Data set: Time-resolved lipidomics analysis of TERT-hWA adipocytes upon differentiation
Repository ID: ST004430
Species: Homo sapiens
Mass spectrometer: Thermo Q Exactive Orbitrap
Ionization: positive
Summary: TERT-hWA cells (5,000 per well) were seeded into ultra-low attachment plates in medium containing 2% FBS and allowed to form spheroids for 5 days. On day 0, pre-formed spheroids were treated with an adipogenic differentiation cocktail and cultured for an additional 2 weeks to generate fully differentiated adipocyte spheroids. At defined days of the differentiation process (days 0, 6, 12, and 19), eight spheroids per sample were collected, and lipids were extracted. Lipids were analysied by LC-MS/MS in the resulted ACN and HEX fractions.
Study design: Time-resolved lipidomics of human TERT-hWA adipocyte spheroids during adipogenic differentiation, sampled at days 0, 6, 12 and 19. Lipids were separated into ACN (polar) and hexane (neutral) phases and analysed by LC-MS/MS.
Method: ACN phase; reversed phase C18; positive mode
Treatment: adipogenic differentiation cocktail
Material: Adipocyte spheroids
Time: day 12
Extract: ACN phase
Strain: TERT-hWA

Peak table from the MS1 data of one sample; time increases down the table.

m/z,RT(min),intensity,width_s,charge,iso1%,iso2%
483.4094,29.47,1.6e5,823,-,-,-
468.8155,29.47,6.4e4,196,-,-,-
267.2686,29.47,5.7e4,93,-,-,-
284.3314,29.47,5.5e4,32,-,-,-
292.1757,29.47,4.7e4,24,-,-,-
750.5593,29.51,7.9e4,635,-,-,-
337.1625,29.51,7.5e4,850,-,-,-
277.1780,29.51,6.9e4,959,-,-,-
311.2946,29.51,5.8e4,82,-,-,-
290.9525,29.51,5.6e4,101,-,-,-
638.6565,29.51,5.5e4,24,-,-,-
346.0320,29.51,4.8e4,26,-,-,-
330.1911,29.51,4.8e4,29,-,-,-
285.2427,29.56,7.8e4,823,-,-,-
348.2021,29.56,6.5e4,494,-,-,-
389.1123,29.56,5.8e4,24,-,-,-
478.9274,29.56,5.7e4,48,-,-,-
409.3726,29.60,8.8e4,927,-,-,-
299.2583,29.60,8.8e4,669,-,-,-
278.2693,29.60,7.0e4,188,-,-,-
309.2838,29.60,6.2e4,483,-,-,-
684.8037,29.60,6.2e4,32,-,-,-
374.0634,29.60,4.7e4,21,-,-,-
420.2601,29.65,7.4e4,444,-,-,-
493.4450,29.65,5.5e4,50,-,-,-
281.2108,29.65,5.1e4,21,-,-,-
477.9059,29.65,5.0e4,21,-,-,-
299.1848,29.65,4.9e4,13,-,-,-
377.3267,29.69,8.3e4,861,-,-,-
330.2639,29.69,5.7e4,26,-,-,-
410.9404,29.69,5.1e4,34,-,-,-
274.1651,29.74,1.4e5,842,-,-,-
371.1014,29.74,5.9e4,42,-,-,-
560.4235,29.74,5.1e4,32,-,-,-
380.2799,29.78,1.3e5,446,-,-,-
276.2174,29.78,7.7e4,757,-,-,-
306.2426,29.78,6.9e4,180,-,-,-
563.8221,29.78,6.1e4,82,-,-,-
293.1730,29.82,1.3e5,754,-,-,-
256.1548,29.82,5.1e4,40,-,-,-
307.1890,29.82,5.0e4,37,-,-,-
276.8787,29.87,9.1e4,717,-,-,-
322.2956,29.87,7.1e4,109,-,-,-
344.2067,29.87,5.7e4,56,-,-,-
493.8943,29.87,5.6e4,37,-,-,-
300.2170,29.87,5.4e4,24,-,-,-
365.3459,29.87,5.4e4,29,-,-,-
279.1802,29.91,7.8e4,510,-,-,-
279.1209,29.91,7.7e4,751,-,-,-
462.1471,29.91,6.4e4,32,-,-,-
291.1569,29.91,5.9e4,58,-,-,-
280.1756,29.91,5.3e4,32,-,-,-
557.4460,29.96,9.3e4,446,-,-,-
325.1994,30.00,1.1e5,664,-,-,-
258.2068,30.00,5.4e4,50,-,-,-
366.2642,30.04,1.2e5,475,-,-,-
353.2302,30.09,6.1e4,27,-,-,-
305.1721,30.09,6.0e4,114,-,-,-
336.2383,30.09,5.5e4,34,-,-,-
588.5532,30.09,5.4e4,34,-,-,-
268.1992,30.09,5.1e4,72,-,-,-
334.2951,30.09,4.3e4,21,-,-,-
371.8852,30.13,5.0e4,21,-,-,-
374.0633,30.13,4.9e4,21,-,-,-
534.8634,30.18,1.3e5,446,-,-,-
307.3041,30.18,6.0e4,32,-,-,-
387.1360,30.18,5.9e4,56,-,-,-
416.3743,30.18,5.5e4,80,-,-,-
284.3314,30.18,5.5e4,24,-,-,-
334.8373,30.18,4.9e4,21,-,-,-
270.2795,30.22,1.0e5,1029,-,-,-
283.2261,30.22,8.2e4,978,-,-,-
709.8256,30.22,7.1e4,74,-,-,-
456.2301,30.22,5.8e4,32,-,-,-
524.3961,30.22,5.4e4,21,-,-,-
257.1746,30.22,5.4e4,16,-,-,-
339.2886,30.22,4.7e4,16,-,-,-
327.1784,30.27,1.1e5,765,-,-,-
555.1774,30.27,6.8e4,56,-,-,-
601.4721,30.27,5.9e4,64,-,-,-
556.9441,30.27,5.8e4,48,-,-,-
279.1943,30.27,5.2e4,72,-,-,-
476.4191,30.27,5.2e4,32,-,-,-
292.1757,30.27,5.1e4,24,-,-,-
412.8537,30.31,1.7e5,1176,-,-,-
400.8847,30.31,7.6e4,234,-,-,-
311.2947,30.31,6.1e4,35,-,-,-
774.2737,30.31,5.7e4,42,-,-,-
719.8557,30.35,5.3e4,24,-,-,-
429.3194,30.35,5.2e4,42,-,-,-
388.8595,30.35,5.2e4,85,-,-,-
298.2459,30.40,6.5e4,749,-,-,-
286.1654,30.40,5.9e4,32,-,-,-
405.2640,30.40,5.7e4,56,-,-,-
330.2641,30.40,5.2e4,40,-,-,-
295.9426,30.40,4.9e4,19,-,-,-
344.8661,30.49,1.4e5,1084,-,-,-
480.1585,30.49,7.9e4,957,-,-,-
327.3819,30.49,5.7e4,77,-,-,-
339.1418,30.53,1.4e5,754,-,-,-
